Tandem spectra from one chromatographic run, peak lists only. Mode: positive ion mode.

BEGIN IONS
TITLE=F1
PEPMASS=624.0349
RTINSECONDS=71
204.9719 74
206.9668 56
289.9409 113
331.9523 60
351.9604 62
393.9719 53
413.9778 56
415.9683 75
455.9904 95
457.9818 82
475.9878 122
477.9955 67
540.0019 94
622.0278 999
END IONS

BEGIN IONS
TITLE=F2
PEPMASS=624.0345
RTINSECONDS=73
289.9357 49
309.9508 41
329.9552 40
331.9554 40
352.9468 48
393.9730 48
413.9693 50
455.9924 43
477.9887 71
540.0037 158
540.9906 60
558.0193 67
622.0265 999
622.1344 42
END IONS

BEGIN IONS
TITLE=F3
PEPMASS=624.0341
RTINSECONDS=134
125.9915 61
290.9325 56
311.9551 56
349.9622 54
351.9830 40
373.9640 43
411.9864 45
455.9817 116
475.9919 95
477.0269 49
477.9940 42
540.0011 106
558.0099 40
622.0299 999
END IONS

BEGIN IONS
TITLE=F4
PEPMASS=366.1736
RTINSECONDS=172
114.0388 48
119.0871 57
135.0784 44
153.0602 61
163.0757 42
179.0729 44
185.1136 90
311.1588 67
329.1721 55
332.1963 133
347.1843 47
348.1630 62
364.1783 47
366.1724 999
END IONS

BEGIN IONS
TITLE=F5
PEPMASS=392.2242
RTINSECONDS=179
105.0684 89
111.0477 81
137.0409 89
147.0820 102
149.0956 73
224.1098 137
277.1050 99
342.1864 80
344.2052 79
372.1961 106
374.2166 220
376.2280 307
390.2056 254
392.2258 999
END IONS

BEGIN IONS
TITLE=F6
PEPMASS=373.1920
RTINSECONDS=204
111.0422 97
111.0803 90
119.0825 88
129.0541 111
145.0616 91
155.0690 183
173.0807 289
203.0659 120
217.1185 97
343.1862 92
355.1900 142
358.2131 104
371.1805 283
373.1889 999
END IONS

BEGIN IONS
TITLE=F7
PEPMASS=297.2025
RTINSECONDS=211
122.0963 69
137.0936 70
145.1003 79
173.1325 65
210.1152 72
220.1697 67
237.1628 65
241.1599 82
259.1574 75
260.1817 65
263.1653 80
277.1746 125
278.1858 65
297.2023 999
END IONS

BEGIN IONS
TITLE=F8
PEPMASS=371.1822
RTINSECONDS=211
109.1034 78
131.0865 123
147.1174 53
149.0988 69
163.1099 52
188.0517 77
202.1319 53
205.0840 50
225.1752 75
267.1301 84
299.2005 75
327.1490 109
353.1787 78
371.1823 999
END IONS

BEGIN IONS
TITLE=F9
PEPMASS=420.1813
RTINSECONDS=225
107.0476 130
109.0995 139
119.0870 141
135.0805 134
135.1189 153
205.0815 149
258.1518 187
317.2110 144
343.2256 262
389.2435 174
401.2157 224
402.2255 209
418.2033 137
420.1813 999
END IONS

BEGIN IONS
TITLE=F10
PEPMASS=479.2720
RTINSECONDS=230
283.1449 30
291.1667 126
316.1562 25
363.2260 52
479.2726 999
END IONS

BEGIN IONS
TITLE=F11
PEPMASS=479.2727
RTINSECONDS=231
159.0775 20
209.0938 33
219.0686 32
291.1703 121
292.1499 37
307.1531 32
339.1925 71
340.1920 36
363.2228 118
364.2218 37
399.2082 62
400.2130 31
477.2368 26
479.2734 999
END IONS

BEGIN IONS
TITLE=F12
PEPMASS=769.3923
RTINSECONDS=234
355.1872 187
356.1910 61
437.1940 999
438.1968 285
439.2011 50
END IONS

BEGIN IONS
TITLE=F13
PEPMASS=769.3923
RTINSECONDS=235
119.0816 23
355.1866 185
356.1873 47
357.1943 45
371.1988 26
415.2091 24
416.2133 32
417.2255 27
419.2252 30
424.2485 24
437.1934 999
438.1955 392
439.1942 51
473.2158 42
END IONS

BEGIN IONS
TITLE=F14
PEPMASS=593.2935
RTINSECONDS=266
239.0518 244
285.1479 347
573.2859 400
574.2905 330
593.2947 999
END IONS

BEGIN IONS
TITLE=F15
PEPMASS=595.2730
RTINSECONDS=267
147.1185 26
197.0419 38
233.1513 26
289.1762 63
341.2175 25
407.1656 60
517.2863 31
561.2686 32
593.2852 55
595.2737 999
END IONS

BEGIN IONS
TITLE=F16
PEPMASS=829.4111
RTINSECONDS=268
297.1460 173
323.1587 319
337.1765 384
355.1873 164
359.1617 140
360.1598 103
377.1704 110
405.1645 999
406.1685 361
419.1768 133
420.1918 100
437.1897 818
438.1887 368
829.4109 779
END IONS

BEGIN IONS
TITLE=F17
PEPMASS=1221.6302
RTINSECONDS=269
405.1658 62
406.1667 20
437.1914 999
438.1940 220
439.1945 43
829.4119 237
830.4147 127
831.4161 32
END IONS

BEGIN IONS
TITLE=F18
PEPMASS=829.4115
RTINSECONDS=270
104.9914 138
297.1454 110
323.1599 190
337.1773 230
355.1871 162
356.1951 106
359.1529 189
377.1657 132
405.1653 974
406.1665 258
419.1833 128
437.1886 999
438.1936 238
829.4109 709
END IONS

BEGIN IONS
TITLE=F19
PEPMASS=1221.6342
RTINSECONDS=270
297.1452 48
355.1887 37
405.1677 81
406.1702 31
419.1806 22
420.1851 26
437.1908 999
438.1935 304
439.1965 79
829.4117 624
829.5516 25
830.4152 282
831.4132 99
832.4064 40
END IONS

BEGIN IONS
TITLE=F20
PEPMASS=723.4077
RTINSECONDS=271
321.1841 173
322.1864 65
323.1612 254
331.1881 82
337.1815 80
353.2087 329
354.2107 101
381.2035 153
382.2038 52
383.1836 118
413.2305 326
414.2339 61
415.2084 999
416.2114 253
END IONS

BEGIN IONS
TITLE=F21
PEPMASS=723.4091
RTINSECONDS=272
256.1680 102
321.1789 266
323.1620 224
324.1652 106
331.1848 96
353.2079 422
354.2095 142
355.1863 85
381.2057 218
383.1779 113
413.2296 467
414.2341 203
415.2099 999
416.2099 451
END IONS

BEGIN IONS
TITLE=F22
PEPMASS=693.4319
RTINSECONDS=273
164.0775 48
205.0819 365
211.1049 53
245.1146 65
285.1452 50
313.1797 91
323.2028 49
325.2123 107
326.2167 77
331.1863 596
332.1921 122
383.2182 70
385.2331 999
386.2357 258
END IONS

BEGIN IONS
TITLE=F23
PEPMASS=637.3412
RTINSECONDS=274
164.0813 43
193.0839 75
205.0832 898
206.0841 108
245.1169 148
285.1425 87
313.1795 196
314.1803 55
329.1425 43
329.1741 44
329.2263 37
331.1870 999
332.1942 105
347.1525 40
END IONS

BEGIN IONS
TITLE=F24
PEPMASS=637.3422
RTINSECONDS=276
204.1110 60
205.0830 999
206.0846 100
244.1358 41
245.1099 94
285.1481 72
313.1782 142
329.1445 85
330.1425 51
331.1873 885
332.1911 163
347.1495 49
399.2135 49
637.3384 65
END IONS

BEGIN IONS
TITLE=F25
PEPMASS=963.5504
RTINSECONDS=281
169.0150 361
187.0280 509
199.0315 162
205.0394 149
217.0344 143
329.1406 998
330.1432 300
345.1333 152
347.1524 999
348.1556 302
365.1660 162
459.2048 184
637.3307 221
655.3550 265
END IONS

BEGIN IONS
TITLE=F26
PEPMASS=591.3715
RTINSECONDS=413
197.0545 25
207.0732 28
299.1840 28
313.1755 29
315.1621 999
315.2184 25
316.1678 224
317.1648 37
333.1746 144
334.1781 49
589.2787 23
END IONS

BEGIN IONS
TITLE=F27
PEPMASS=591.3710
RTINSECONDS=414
121.0661 23
151.0074 43
179.0406 35
267.1372 24
277.1120 23
299.1862 35
315.1632 999
316.1660 245
317.1655 65
321.1812 31
333.1721 233
334.1741 47
589.3336 31
END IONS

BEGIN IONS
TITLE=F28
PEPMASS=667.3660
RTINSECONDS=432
315.1604 79
355.2168 187
393.1764 76
667.3669 999
END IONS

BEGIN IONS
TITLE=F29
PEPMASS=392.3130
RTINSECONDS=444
150.0871 78
178.1192 116
206.1511 183
220.1699 79
221.1758 588
222.1822 185
235.1907 85
236.1603 322
250.1771 408
290.2083 81
374.3038 331
375.3040 82
390.3101 84
392.3133 999
END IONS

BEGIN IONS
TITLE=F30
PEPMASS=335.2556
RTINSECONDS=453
124.9700 44
174.9925 41
333.1516 108
333.2400 55
335.2551 999
END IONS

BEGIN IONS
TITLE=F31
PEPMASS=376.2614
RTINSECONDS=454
121.0656 91
207.9891 64
301.2130 129
332.1371 90
333.1474 108
374.2234 70
374.3062 138
376.2615 999
END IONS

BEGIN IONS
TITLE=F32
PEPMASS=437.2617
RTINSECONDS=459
120.0798 74
173.0295 102
186.0406 53
188.0525 999
189.0545 154
190.0514 94
205.0792 187
357.1526 72
421.3383 45
437.2614 520
END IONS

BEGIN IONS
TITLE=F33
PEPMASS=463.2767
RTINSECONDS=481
135.1200 21
173.0288 57
186.0410 52
187.0444 33
188.0524 999
189.0547 163
190.0484 98
191.0520 28
205.0786 262
205.1162 21
206.0788 69
463.2781 362
END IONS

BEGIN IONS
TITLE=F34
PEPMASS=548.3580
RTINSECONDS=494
105.0315 76
121.0673 53
149.0592 999
150.0653 134
277.2107 79
419.2065 45
531.2259 109
548.3575 257
END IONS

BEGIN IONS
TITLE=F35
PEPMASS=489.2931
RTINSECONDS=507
120.0837 57
155.0718 79
173.0280 73
173.0977 44
188.0524 999
189.0574 121
190.0449 57
205.0786 175
489.2936 383
END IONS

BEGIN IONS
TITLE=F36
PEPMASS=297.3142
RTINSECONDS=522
95.0872 56
97.0997 36
109.0984 46
111.1153 49
139.1113 54
149.1358 36
173.1536 45
238.2254 56
239.2357 136
240.2428 64
257.2473 999
258.2501 271
275.2561 360
276.2597 105
END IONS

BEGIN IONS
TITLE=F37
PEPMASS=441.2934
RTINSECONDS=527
120.0815 67
130.0656 23
155.0756 36
173.0232 61
186.0355 31
188.0519 999
189.0553 149
190.0500 37
205.0793 134
207.0760 49
441.2945 361
END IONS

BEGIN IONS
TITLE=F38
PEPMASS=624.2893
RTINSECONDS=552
422.2382 173
475.2136 164
476.2133 203
486.2090 201
503.2419 182
535.2700 300
545.2522 764
546.2589 382
564.2753 233
573.2480 386
574.2457 221
605.2755 212
622.0304 552
624.2856 999
END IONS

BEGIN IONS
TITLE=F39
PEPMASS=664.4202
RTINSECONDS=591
216.1407 234
217.1420 64
218.1373 132
449.2863 539
450.2909 174
451.2940 56
475.3039 394
476.3039 68
477.3134 43
491.1562 50
547.2704 91
548.2632 40
607.2883 62
664.4220 999
END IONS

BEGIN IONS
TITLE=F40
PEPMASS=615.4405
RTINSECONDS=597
160.0783 132
216.1427 999
217.1430 207
218.1418 80
405.2605 104
598.4106 100
END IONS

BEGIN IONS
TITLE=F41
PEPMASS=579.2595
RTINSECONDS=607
172.0972 101
240.0848 113
422.2361 68
452.2259 83
475.2543 58
503.2398 322
504.2505 159
505.2318 58
506.2185 61
535.2725 191
537.2774 63
551.2603 97
552.2691 60
579.2562 999
END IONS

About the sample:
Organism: Cyanobacteria
Acquired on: maXis
Study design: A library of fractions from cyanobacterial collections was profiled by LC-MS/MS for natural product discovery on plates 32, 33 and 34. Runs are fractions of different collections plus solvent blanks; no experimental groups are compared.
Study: Cyanobacteria Plate 32 33 34
MassIVE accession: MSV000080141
